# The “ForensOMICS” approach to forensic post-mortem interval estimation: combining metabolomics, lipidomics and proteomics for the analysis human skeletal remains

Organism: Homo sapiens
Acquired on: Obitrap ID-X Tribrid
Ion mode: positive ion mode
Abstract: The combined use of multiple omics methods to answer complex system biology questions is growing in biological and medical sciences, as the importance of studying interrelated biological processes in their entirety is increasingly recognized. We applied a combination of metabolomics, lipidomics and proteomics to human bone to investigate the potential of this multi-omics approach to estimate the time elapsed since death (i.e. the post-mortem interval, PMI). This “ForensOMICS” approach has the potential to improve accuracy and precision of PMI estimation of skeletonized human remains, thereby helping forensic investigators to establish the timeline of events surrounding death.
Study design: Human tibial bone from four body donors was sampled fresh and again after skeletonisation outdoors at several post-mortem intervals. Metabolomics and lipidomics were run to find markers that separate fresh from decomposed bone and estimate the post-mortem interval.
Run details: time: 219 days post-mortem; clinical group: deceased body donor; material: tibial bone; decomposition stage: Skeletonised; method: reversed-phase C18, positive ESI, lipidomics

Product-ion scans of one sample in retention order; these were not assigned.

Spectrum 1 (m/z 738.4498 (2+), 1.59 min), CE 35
173.4589 999
133.0861 919
155.0706 201
177.1125 168
283.1756 163
239.1514 137
762.6298 134
289.4173 119
220.6625 118
172.1609 118
207.5204 116
234.6281 112
537.2834 111
226.7808 107
197.3123 98
182.8277 94
202.6708 93
132.7340 77
126.3315 76

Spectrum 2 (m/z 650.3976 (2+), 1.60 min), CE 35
133.0863 999
177.1126 434
173.4642 389
147.3599 296
283.1758 233
173.4551 179
327.2018 158
134.0896 155
415.2544 137
147.3503 136
195.1235 133
221.1396 131
609.3055 113
1025.9269 107
147.3696 107
1032.6079 105
1256.8993 104
1014.8669 103
371.2292 102
147.3791 101
1253.4056 100
419.2276 98
248.1021 93
615.0771 93
147.3405 90
188.4879 87
155.0709 83
195.9516 82

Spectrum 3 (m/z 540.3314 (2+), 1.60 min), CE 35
133.0860 999
327.2019 921
173.4577 459
177.1123 336
523.3836 296
241.2166 263
239.1490 185
523.4236 180
341.1814 177
103.0389 171
283.1758 165
523.3043 139
195.1231 107
173.4671 100
221.1385 84
199.0966 76
287.1502 66
523.8061 60
658.4884 56
131.0702 56
739.1705 52
626.7711 50
575.3354 50
728.5675 48
243.1235 48
547.5964 47
211.0811 46
235.1182 46

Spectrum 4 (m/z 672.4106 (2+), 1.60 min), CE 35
133.0860 999
173.4620 760
177.1125 364
459.2817 340
241.2168 194
371.2294 170
239.1495 124
473.2580 120
283.1753 113
195.1232 113
503.3076 102
327.2013 100
221.1391 93
655.8875 87
375.2039 87
419.2278 85
131.0705 85
523.3931 81
240.1509 81
321.1364 78
415.2546 78
1311.4325 77
634.5286 75
331.1755 74
663.9260 73
655.4574 72
229.3854 69
175.0972 68

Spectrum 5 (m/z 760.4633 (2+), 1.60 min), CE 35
173.4574 999
133.0859 532
547.3344 366
177.1123 279
241.2168 247
173.4666 196
743.5150 158
283.1763 121
192.7470 107
1236.3391 107
245.5654 107
834.7935 98
218.6214 95
621.5465 92
554.9617 91
417.9546 90
209.8233 90
175.0972 88
321.6013 85
373.0668 84
243.4523 84
203.9578 79
185.7110 78
185.8932 77
241.4906 73
184.6946 69
136.8910 60

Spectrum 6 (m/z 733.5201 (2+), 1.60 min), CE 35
133.0860 999
173.4556 798
173.4650 616
147.3604 571
177.1127 402
147.3501 361
147.3707 254
1024.4504 240
650.6519 233
314.6118 230
221.1396 215
273.2502 214
147.3408 210
347.5470 206
230.7694 202
387.5967 202
130.8921 194
205.0048 186
138.5392 162

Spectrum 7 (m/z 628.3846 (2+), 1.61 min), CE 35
133.0861 999
415.2554 504
173.4586 441
177.1125 296
241.2166 191
611.4376 172
283.1754 160
195.1228 131
327.2020 122
239.1493 105
429.2342 102
221.1385 97
371.2291 90
175.0968 77
331.1754 71
243.1235 70
375.2039 68
131.0703 62
287.1498 60
503.3062 59
463.2552 54
137.0600 54
772.7229 53
227.2016 52
589.3457 51
1109.0393 50
1001.5746 50
117.0911 46

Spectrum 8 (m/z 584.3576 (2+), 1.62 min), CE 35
133.0861 999
371.2293 709
173.4608 404
177.1124 326
241.2168 251
327.2025 162
567.4103 149
283.1759 139
239.1495 128
195.1229 122
567.4493 119
385.2084 110
175.0968 77
155.0703 69
567.3338 69
243.1230 68
111.0442 68
151.0966 66
287.1502 61
331.1747 58
199.0967 57
191.0917 54
131.0703 53
376.0225 45
279.1448 43
825.4785 43
227.2002 40
137.0597 40

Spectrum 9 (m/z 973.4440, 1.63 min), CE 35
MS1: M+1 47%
155.0705 999
353.2622 400
418.6991 380
607.5931 368
422.8806 362
551.9207 330
296.9536 318
238.9778 314
137.8802 243
104.8457 196

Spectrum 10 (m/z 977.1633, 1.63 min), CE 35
736.2642 999
651.1187 858
733.1803 831
418.2389 825
496.1140 816
228.9915 792
234.0653 769
154.8845 666

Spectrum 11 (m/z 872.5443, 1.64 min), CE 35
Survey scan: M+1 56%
133.0860 999
592.5101 859
255.0139 831
188.9732 751
152.1544 659
177.1116 656
130.1104 601
134.8704 597
123.0045 551
124.0880 476

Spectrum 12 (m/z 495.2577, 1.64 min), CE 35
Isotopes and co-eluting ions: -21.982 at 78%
70.0653 999
89.0597 796
86.9276 460
284.7468 444
221.0295 403
89.8755 396
78.8989 360
